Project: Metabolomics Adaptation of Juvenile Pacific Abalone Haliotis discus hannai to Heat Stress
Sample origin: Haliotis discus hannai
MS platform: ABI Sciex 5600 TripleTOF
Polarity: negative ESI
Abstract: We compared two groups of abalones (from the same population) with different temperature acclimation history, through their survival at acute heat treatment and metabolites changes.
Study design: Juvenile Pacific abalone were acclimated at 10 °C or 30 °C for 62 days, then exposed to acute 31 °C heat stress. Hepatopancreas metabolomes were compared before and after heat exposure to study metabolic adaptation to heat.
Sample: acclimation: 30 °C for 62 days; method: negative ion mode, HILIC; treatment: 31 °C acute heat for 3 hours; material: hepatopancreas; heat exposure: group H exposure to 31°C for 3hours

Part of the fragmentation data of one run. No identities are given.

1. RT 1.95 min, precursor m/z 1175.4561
high (over 20%): 587.1750
low (up to 5%): 527.1536, 566.1450, 609.1849, 483.1752, 511.1857, 533.1234, 543.2100, 585.3647, 587.4031

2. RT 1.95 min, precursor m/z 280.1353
high (over 20%): 79.9574, 93.9737, 236.0926, 80.9658
mid (5 to 20%): 124.0054, 136.0069, 61.9888, 63.9638, 113.0388, 124.9697

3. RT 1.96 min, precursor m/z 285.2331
high (over 20%): 59.0137
mid (5 to 20%): 122.9732, 225.1601
low (up to 5%): 83.0516, 257.0108, 61.9910, 213.0076, 95.0476, 135.0302, 201.0167

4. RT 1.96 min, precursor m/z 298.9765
high (over 20%): 137.9823
mid (5 to 20%): 59.0126, 80.9671, 73.0284, 77.0427, 79.9637, 119.9731, 121.0329, 122.9748, 149.0065

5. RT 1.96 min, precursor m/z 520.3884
high (over 20%): 303.2261, 285.2170
mid (5 to 20%): 220.1131, 61.9866, 122.9732, 137.9856, 174.1051, 259.2370, 281.2532, 299.0244

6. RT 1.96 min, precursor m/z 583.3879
high (over 20%): 61.9866, 304.2376
mid (5 to 20%): 303.2335, 45.9928, 462.2893
low (up to 5%): 122.9779, 137.9889, 273.2206, 286.2242, 305.2385

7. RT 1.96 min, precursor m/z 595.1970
high (over 20%): 551.1750, 536.1519, 523.1442
mid (5 to 20%): 140.9880, 522.1323, 533.2629, 79.9586, 122.9748, 137.9906, 180.0309

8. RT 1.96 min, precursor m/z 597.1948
high (over 20%): 553.1663, 137.9856, 524.1347, 595.1635
mid (5 to 20%): 122.9763, 525.1519, 538.1614, 551.1849, 61.9866, 75.0100

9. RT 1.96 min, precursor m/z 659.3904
high (over 20%): 137.9856
low (up to 5%): 79.9561, 80.9696, 93.9710, 553.1630, 597.1674, 563.2264, 579.2303, 599.1849

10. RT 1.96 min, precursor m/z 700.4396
high (over 20%): 179.0310, 137.9856
mid (5 to 20%): 180.0309, 107.0498, 662.3271, 122.9732, 181.0108, 248.0140, 335.1495, 403.0857

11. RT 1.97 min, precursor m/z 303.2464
high (over 20%): 59.0148, 79.9561, 80.9696, 122.9794, 94.9763, 96.9615, 124.0133, 137.9807, 160.0363, 165.1413

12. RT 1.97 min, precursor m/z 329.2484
high (over 20%): 199.1323, 129.0925, 211.1391, 59.0137, 311.2165, 169.1199, 99.0804, 181.1243, 205.0294
mid (5 to 20%): 80.9671

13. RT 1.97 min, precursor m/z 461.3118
high (over 20%): 303.2310, 59.0126, 122.9763
mid (5 to 20%): 157.0477, 83.0106, 180.0328, 387.0479, 403.0857, 96.9629, 116.9341

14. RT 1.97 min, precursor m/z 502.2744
high (over 20%): 428.2064, 61.9877, 122.9732, 140.9880, 277.2305, 309.2833, 396.1945
mid (5 to 20%): 79.9549, 80.9684, 87.0574

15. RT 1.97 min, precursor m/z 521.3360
high (over 20%): 479.3062, 303.2261, 122.9779, 304.2376, 461.2898
mid (5 to 20%): 83.0145, 101.0245, 140.9880, 175.0632, 180.0290

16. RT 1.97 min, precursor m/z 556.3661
high (over 20%): 461.2867, 303.2310, 83.0106, 122.9794, 180.0309, 301.2082, 459.2697
mid (5 to 20%): 175.0576, 403.0829, 479.2970

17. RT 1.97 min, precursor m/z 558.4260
high (over 20%): 457.3203, 59.0137, 461.2867, 281.2508, 439.3016, 83.0132, 303.2335
mid (5 to 20%): 499.3245, 122.9732, 123.9820

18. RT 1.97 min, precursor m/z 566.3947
high (over 20%): 122.9763, 303.2310, 457.3173, 479.2909, 461.2867, 137.9889, 175.0614, 193.0674, 205.0234, 429.2248

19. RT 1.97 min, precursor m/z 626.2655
high (over 20%): 122.9763
mid (5 to 20%): 566.2454, 79.9561, 137.9889, 522.2511
low (up to 5%): 61.9899, 94.9832, 174.0254, 319.9288, 403.0801

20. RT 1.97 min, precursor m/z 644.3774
high (over 20%): 122.9763
low (up to 5%): 79.9612, 94.9804, 124.0054, 140.9797, 626.1796, 119.9716, 121.9748, 124.9792, 129.0190

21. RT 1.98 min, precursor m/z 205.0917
high (over 20%): 124.0054, 79.9574, 80.9646, 113.0344, 106.9829
mid (5 to 20%): 97.0418, 41.9988, 81.9933
low (up to 5%): 59.0137, 94.9818

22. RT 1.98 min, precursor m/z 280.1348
high (over 20%): 236.0991, 79.9586, 80.9646, 138.9696, 124.0070, 136.0069, 180.0328
mid (5 to 20%): 96.9601, 166.0618, 182.9920

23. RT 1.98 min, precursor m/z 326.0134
high (over 20%): 122.9732, 180.0290, 79.9561
mid (5 to 20%): 80.9620, 94.9873, 61.9888, 124.0086, 134.0441, 182.0351, 183.0110

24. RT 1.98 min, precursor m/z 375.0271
high (over 20%): 59.0115, 177.0472, 61.9911, 63.9604, 80.9633, 122.9748, 154.9975, 284.9892, 326.1853, 359.0125

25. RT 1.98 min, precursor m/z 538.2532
high (over 20%): 428.2093, 122.9763, 235.0250, 180.0347, 440.2152, 538.2527, 79.9524, 86.0038, 119.9577, 137.9790

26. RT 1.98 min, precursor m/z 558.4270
high (over 20%): 457.3113, 281.2461, 59.0126, 499.3277
mid (5 to 20%): 439.3075, 83.0132, 122.9779, 180.0328, 303.2286, 137.9823

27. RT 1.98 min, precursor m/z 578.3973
high (over 20%): 477.2840, 59.0148, 301.2131, 519.2911, 459.2668
mid (5 to 20%): 504.3331, 83.0132, 175.0595
low (up to 5%): 122.9748, 193.0752

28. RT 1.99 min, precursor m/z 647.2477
high (over 20%): 477.2809, 571.1953, 519.2943, 301.2179, 59.0148, 180.0365, 195.0053, 459.2818, 543.1969
mid (5 to 20%): 122.9748

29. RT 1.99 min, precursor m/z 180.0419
high (over 20%): 79.9574
mid (5 to 20%): 106.9815, 80.9658
low (up to 5%): 114.0587, 72.0470, 124.0086, 116.0726

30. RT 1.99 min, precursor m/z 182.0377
high (over 20%): 81.9526, 79.9587, 108.9747
mid (5 to 20%): 180.0328, 106.9815, 82.9633, 114.0557, 126.0009, 116.0680
low (up to 5%): 61.9888

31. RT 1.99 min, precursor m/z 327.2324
high (over 20%): 197.1167
mid (5 to 20%): 111.0797, 211.1330, 199.1344, 169.1200, 291.1932, 59.0137
low (up to 5%): 122.9717, 181.1224, 309.2117

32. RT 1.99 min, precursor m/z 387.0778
high (over 20%): 155.0675, 96.9601, 59.0126, 243.0201, 111.0812, 122.9763, 179.1496, 180.0347, 225.0105, 279.1996

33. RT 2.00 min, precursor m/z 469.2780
high (over 20%): 255.2297, 451.2401
mid (5 to 20%): 213.0138, 122.9763, 195.0074
low (up to 5%): 138.9795, 301.2229, 94.9750, 118.9870, 245.0903

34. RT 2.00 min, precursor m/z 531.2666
high (over 20%): 487.2428, 472.2287, 255.2364, 335.2937
mid (5 to 20%): 78.9203, 180.0385, 451.2461, 61.9900, 353.2181, 422.8956

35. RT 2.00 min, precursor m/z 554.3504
high (over 20%): 301.2156, 459.2819, 472.2226, 83.0132, 487.2366, 510.2680, 152.9921, 180.0347, 474.2189
mid (5 to 20%): 61.9866

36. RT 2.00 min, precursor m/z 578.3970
high (over 20%): 477.2841, 59.0137, 301.2180, 459.2668, 519.2944
mid (5 to 20%): 83.0119, 504.3332
low (up to 5%): 175.0595, 157.0513, 119.0330

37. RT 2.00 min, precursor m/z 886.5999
high (over 20%): 812.5192
mid (5 to 20%): 477.2718, 824.5043, 765.4525, 301.2156, 519.2944
low (up to 5%): 303.2311, 315.2282, 459.2759, 739.4372

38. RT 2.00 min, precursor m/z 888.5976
high (over 20%): 814.5273, 826.5312, 812.5233
mid (5 to 20%): 767.4600, 768.4570, 301.2156, 303.2311, 811.4980, 813.5129, 838.5252

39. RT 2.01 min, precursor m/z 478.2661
high (over 20%): 122.9732, 410.2328
mid (5 to 20%): 451.3177, 79.9549, 94.9818, 253.2220, 282.1755, 61.9877, 123.9789, 137.9741

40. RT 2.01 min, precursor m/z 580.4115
high (over 20%): 479.3002, 59.0137, 303.2335, 461.2838, 521.3138
mid (5 to 20%): 506.3361, 563.2231, 83.0107, 175.0595, 301.2156

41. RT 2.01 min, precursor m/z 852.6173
high (over 20%): 778.5289, 792.5584, 180.0366, 791.5538
mid (5 to 20%): 790.5223, 303.2311, 315.2357, 731.4493, 795.5878, 122.9748

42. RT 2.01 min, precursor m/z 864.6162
high (over 20%): 790.5302
low (up to 5%): 301.2156, 802.5476, 814.5353, 743.4742, 281.2438, 805.4923, 744.4708

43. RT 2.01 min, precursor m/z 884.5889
high (over 20%): 790.5499, 810.5096
mid (5 to 20%): 864.5978, 301.2229
low (up to 5%): 802.5277, 787.5143, 437.2071, 717.4506, 743.4704, 744.4631

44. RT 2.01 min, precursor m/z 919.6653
high (over 20%): 137.9873, 810.5176, 845.5759
mid (5 to 20%): 857.5998, 884.5292, 95.9540, 112.9537, 139.9787, 301.2204, 329.2483

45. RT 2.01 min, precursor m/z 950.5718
high (over 20%): 122.9779, 919.5933
mid (5 to 20%): 79.9587, 121.9887, 137.9807, 140.9847, 144.9653, 803.4675, 840.5611, 845.5759

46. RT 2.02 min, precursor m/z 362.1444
high (over 20%): 207.0202, 79.9586
low (up to 5%): 180.0384, 210.1214, 61.9910, 80.9645, 122.9810, 124.0086, 181.0316, 236.0990

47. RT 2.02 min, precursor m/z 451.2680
high (over 20%): 255.2296
mid (5 to 20%): 122.9763
low (up to 5%): 195.0073, 433.3105, 207.0202, 225.1580, 41.9997, 180.0384, 213.0157, 367.2739

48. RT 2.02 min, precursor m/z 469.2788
high (over 20%): 255.2296, 451.2399
mid (5 to 20%): 213.0137, 152.9902, 195.0014
low (up to 5%): 94.9777, 122.9747, 138.9795, 409.2427, 78.9715

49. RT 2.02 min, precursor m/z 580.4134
high (over 20%): 479.2969, 59.0137, 303.2383, 461.2867
mid (5 to 20%): 521.3137, 506.3454, 175.0613, 563.2296, 255.2386
low (up to 5%): 83.0132

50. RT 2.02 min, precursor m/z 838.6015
high (over 20%): 764.5233
mid (5 to 20%): 301.2106
low (up to 5%): 788.5081, 255.2341, 779.4856

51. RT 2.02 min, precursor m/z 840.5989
high (over 20%): 766.5374, 790.5298
mid (5 to 20%): 764.5155, 778.5364, 719.4579, 720.4723, 255.2296
low (up to 5%): 301.2179, 838.5452, 303.2261

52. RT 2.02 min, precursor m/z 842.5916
high (over 20%): 792.5502, 766.5374, 790.5338, 768.5346, 780.5374, 721.4760, 722.4880, 840.5689
mid (5 to 20%): 765.5183, 61.9866

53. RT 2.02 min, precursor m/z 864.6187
high (over 20%): 790.5338
low (up to 5%): 301.2155, 802.5353, 281.2531

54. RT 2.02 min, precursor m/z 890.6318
high (over 20%): 816.5537, 792.5383, 866.5531
mid (5 to 20%): 770.4916, 745.4755, 828.5441, 804.5590, 769.4816, 746.4811, 301.2081

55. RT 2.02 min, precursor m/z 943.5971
high (over 20%): 137.9856
mid (5 to 20%): 816.5497, 890.5701
low (up to 5%): 769.4660, 79.9586, 80.9658, 828.5482, 122.9779, 140.9896, 180.0309

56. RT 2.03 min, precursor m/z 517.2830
high (over 20%): 303.2310, 499.2334, 213.0239, 152.9972
mid (5 to 20%): 61.9888, 63.9964, 78.9615, 122.9654, 140.9863, 180.0365

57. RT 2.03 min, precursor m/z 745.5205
high (over 20%): 303.2358, 301.2252, 122.9810, 180.0346, 281.2390, 293.1700, 499.2585, 517.1796
mid (5 to 20%): 152.9920, 275.2009

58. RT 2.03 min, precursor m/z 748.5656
high (over 20%): 301.2130, 745.4869
mid (5 to 20%): 303.2212, 122.9747, 152.9920, 255.2251, 257.2339, 281.2508, 746.1663, 78.9615

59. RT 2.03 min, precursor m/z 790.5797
high (over 20%): 301.2130, 748.5289
mid (5 to 20%): 281.2508, 303.2285, 304.0121, 327.2393, 506.3295
low (up to 5%): 122.9732, 191.1721, 257.2339

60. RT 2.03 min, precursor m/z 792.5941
high (over 20%): 790.5377, 303.2358, 329.2507, 301.2155, 255.2341, 281.2555
mid (5 to 20%): 224.0628, 259.2483, 283.2576, 302.2260

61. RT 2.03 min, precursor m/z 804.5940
high (over 20%): 792.5422, 301.2155, 257.2249, 180.0290, 722.4880
mid (5 to 20%): 281.2555, 283.2599, 329.2456, 752.5714, 192.9912

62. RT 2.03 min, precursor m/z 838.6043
high (over 20%): 764.5193
low (up to 5%): 301.2106, 255.2318

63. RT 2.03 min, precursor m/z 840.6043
high (over 20%): 766.5334, 764.5193
mid (5 to 20%): 778.5403, 719.4655, 790.5377, 720.4761
low (up to 5%): 255.2296, 763.5056, 301.2155, 693.4510

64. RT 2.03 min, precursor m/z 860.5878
high (over 20%): 786.5008, 766.5295
mid (5 to 20%): 840.5689, 301.2130, 778.5521, 798.5234, 719.4579
low (up to 5%): 790.5417, 275.2032, 740.4422

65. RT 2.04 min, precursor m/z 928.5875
high (over 20%): 792.5502, 122.9732, 866.5779
mid (5 to 20%): 745.4831, 804.5550, 789.5186, 746.4926
low (up to 5%): 79.9574, 719.4542, 791.5614

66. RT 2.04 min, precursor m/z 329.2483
high (over 20%): 199.1321, 211.1327, 325.1831, 293.2058, 229.1481, 129.0923, 181.1222, 311.2186
mid (5 to 20%): 193.1257, 169.1197

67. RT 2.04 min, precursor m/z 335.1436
high (over 20%): 124.0069
low (up to 5%): 79.9548, 305.1154, 329.2402, 80.9670, 180.0345, 199.1341, 293.2058, 61.9865, 106.9828

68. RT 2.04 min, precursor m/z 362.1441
high (over 20%): 207.0201, 79.9560
mid (5 to 20%): 124.0053
low (up to 5%): 80.9645, 335.1337, 122.9762, 305.1179, 61.9843, 92.0532, 125.0466

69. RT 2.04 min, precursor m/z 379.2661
high (over 20%): 183.1021
mid (5 to 20%): 85.0329, 122.9777, 155.1093, 207.0281, 211.1307, 223.1275, 283.2668, 61.9888, 79.9548

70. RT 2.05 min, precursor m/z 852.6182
high (over 20%): 778.5435, 764.5186
mid (5 to 20%): 792.5375, 791.5369, 814.5342, 301.2127, 790.5211
low (up to 5%): 87.0088, 329.2530, 731.4786

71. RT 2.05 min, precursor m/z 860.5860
high (over 20%): 786.5118
mid (5 to 20%): 778.5317, 301.2127, 277.2185, 798.4949
low (up to 5%): 764.5419, 739.4208, 852.5646, 303.2282, 740.4529

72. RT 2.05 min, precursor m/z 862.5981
high (over 20%): 788.5152, 786.4921
mid (5 to 20%): 800.5214, 741.4514, 742.4581, 715.4259, 301.2127
low (up to 5%): 785.4756, 860.5519, 787.5132

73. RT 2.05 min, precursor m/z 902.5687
high (over 20%): 122.9746
mid (5 to 20%): 788.5152
low (up to 5%): 862.5318, 79.9585, 94.9844, 715.4296, 742.4390, 792.5652, 800.5134, 96.9641

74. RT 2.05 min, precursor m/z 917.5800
high (over 20%): 137.9871
low (up to 5%): 122.9762, 80.9657, 902.5193, 843.5776

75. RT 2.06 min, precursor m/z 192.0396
high (over 20%): 104.0496, 148.0387
mid (5 to 20%): 79.9548, 103.0414
low (up to 5%): 64.0166, 77.0365, 80.9657, 150.0202, 84.0470, 41.0038

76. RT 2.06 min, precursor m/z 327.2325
high (over 20%): 197.1165
mid (5 to 20%): 199.1361, 211.1287, 111.0781, 291.1904
low (up to 5%): 169.1234, 181.1184, 309.2038, 59.0158, 58.0064

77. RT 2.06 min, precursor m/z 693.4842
high (over 20%): 391.2223, 255.2293, 409.2423, 301.2176, 152.9971
mid (5 to 20%): 197.1244, 327.2212, 389.1958, 437.2153, 78.9589

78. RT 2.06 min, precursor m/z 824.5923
high (over 20%): 750.5211, 764.5108
mid (5 to 20%): 301.2151
low (up to 5%): 740.5180, 814.5102, 241.2201, 255.2293, 693.4318, 752.5206, 765.4631

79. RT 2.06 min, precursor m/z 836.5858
high (over 20%): 762.5033
mid (5 to 20%): 750.5288, 301.2151
low (up to 5%): 786.5000, 764.5031, 824.5516, 777.4733, 253.2239

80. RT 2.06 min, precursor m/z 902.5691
high (over 20%): 122.9731, 762.5033
mid (5 to 20%): 836.5597
low (up to 5%): 94.9790, 792.5494, 79.9573, 119.9776, 786.5197, 96.9655, 121.9901

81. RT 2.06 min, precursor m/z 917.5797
high (over 20%): 137.9854
low (up to 5%): 122.9777, 80.9657, 79.9598, 902.5320

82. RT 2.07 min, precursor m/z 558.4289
high (over 20%): 457.3139, 59.0147, 330.2534, 439.3101, 281.2577, 499.3272
mid (5 to 20%): 303.2405, 83.0144, 122.9778, 157.0494

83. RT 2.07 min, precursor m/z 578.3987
high (over 20%): 477.2805, 59.0147, 301.2250, 459.2664
mid (5 to 20%): 519.2842, 175.0594, 504.3358
low (up to 5%): 83.0157, 193.0711, 457.3079

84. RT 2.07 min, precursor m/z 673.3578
high (over 20%): 465.2306
mid (5 to 20%): 655.3109, 477.2744, 224.0648
low (up to 5%): 181.0580, 189.0677, 256.0990, 433.2078, 483.2366, 59.0147

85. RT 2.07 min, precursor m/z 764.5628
high (over 20%): 301.2152, 303.2357, 255.2294
mid (5 to 20%): 465.2427, 480.3032, 281.2506, 655.3109, 673.3084, 241.2202, 275.2030

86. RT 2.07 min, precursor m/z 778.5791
high (over 20%): 764.5228, 301.2177
mid (5 to 20%): 303.2308, 255.2361, 329.2352, 275.2030, 494.3218
low (up to 5%): 257.2314, 315.2354, 331.2681

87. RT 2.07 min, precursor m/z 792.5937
high (over 20%): 718.5305, 255.2317, 329.2505, 782.4855, 273.0461, 740.5297, 303.2455, 445.2297, 742.5464
mid (5 to 20%): 122.9747

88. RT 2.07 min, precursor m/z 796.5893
high (over 20%): 722.5026
mid (5 to 20%): 736.4930, 301.2177, 792.5576
low (up to 5%): 737.4697, 122.9762, 739.5013, 59.0126, 180.0421, 438.3033

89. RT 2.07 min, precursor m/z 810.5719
high (over 20%): 736.4969
mid (5 to 20%): 301.2152
low (up to 5%): 227.2016, 751.4495, 722.4988, 59.0147, 452.2791, 750.4983

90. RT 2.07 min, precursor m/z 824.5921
high (over 20%): 750.5137, 736.4930
mid (5 to 20%): 764.5228, 301.2079
low (up to 5%): 810.5287, 466.2981, 241.2158, 765.4750, 767.5293, 748.1710

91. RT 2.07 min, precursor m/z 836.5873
high (over 20%): 762.5074, 750.5098
mid (5 to 20%): 301.2177
low (up to 5%): 764.5150, 824.5518, 786.5121, 253.2128, 716.4301, 774.5219, 777.4619

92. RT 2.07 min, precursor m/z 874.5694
high (over 20%): 762.5074, 122.9747, 764.5189
mid (5 to 20%): 836.5478, 693.4506, 94.9804, 79.9573, 121.9855, 301.2079, 719.4575

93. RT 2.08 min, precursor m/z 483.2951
high (over 20%): 255.2339
mid (5 to 20%): 152.9954
low (up to 5%): 227.0300, 122.9793, 421.2985, 61.9866, 126.0591, 137.9838, 226.1183, 255.8135

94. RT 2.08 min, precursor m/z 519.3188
high (over 20%): 255.2339, 501.2446, 305.2481, 477.2805, 483.2613, 137.9904, 152.9988, 180.0326, 301.2128, 459.3236

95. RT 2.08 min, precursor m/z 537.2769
high (over 20%): 493.2600, 478.2327, 309.2756
mid (5 to 20%): 122.9778, 465.2154, 477.2774
low (up to 5%): 61.9877, 85.0018, 180.0383, 184.9876

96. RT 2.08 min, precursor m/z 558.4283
high (over 20%): 457.3109, 330.2509, 59.0158, 281.2530, 439.3101, 493.2600, 499.3178
mid (5 to 20%): 122.9762, 329.2480, 83.0131

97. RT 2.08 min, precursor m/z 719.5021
high (over 20%): 301.2152, 329.2531, 417.2355, 255.2317, 457.3169, 275.2100, 281.2530
mid (5 to 20%): 59.0126, 122.9778, 137.9822

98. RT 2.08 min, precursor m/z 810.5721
high (over 20%): 736.4893
mid (5 to 20%): 301.2177
low (up to 5%): 227.2016, 719.4500, 59.0137

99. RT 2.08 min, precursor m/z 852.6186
high (over 20%): 738.5081, 778.5437
mid (5 to 20%): 750.5137, 812.5464, 792.5536, 691.4389
low (up to 5%): 735.4751, 764.5150, 692.4554, 87.0075

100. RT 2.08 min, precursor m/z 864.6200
high (over 20%): 790.5293
mid (5 to 20%): 778.5477
low (up to 5%): 301.2104, 802.5388, 281.2482, 743.4581, 791.5530, 814.5345, 329.2505, 744.4662
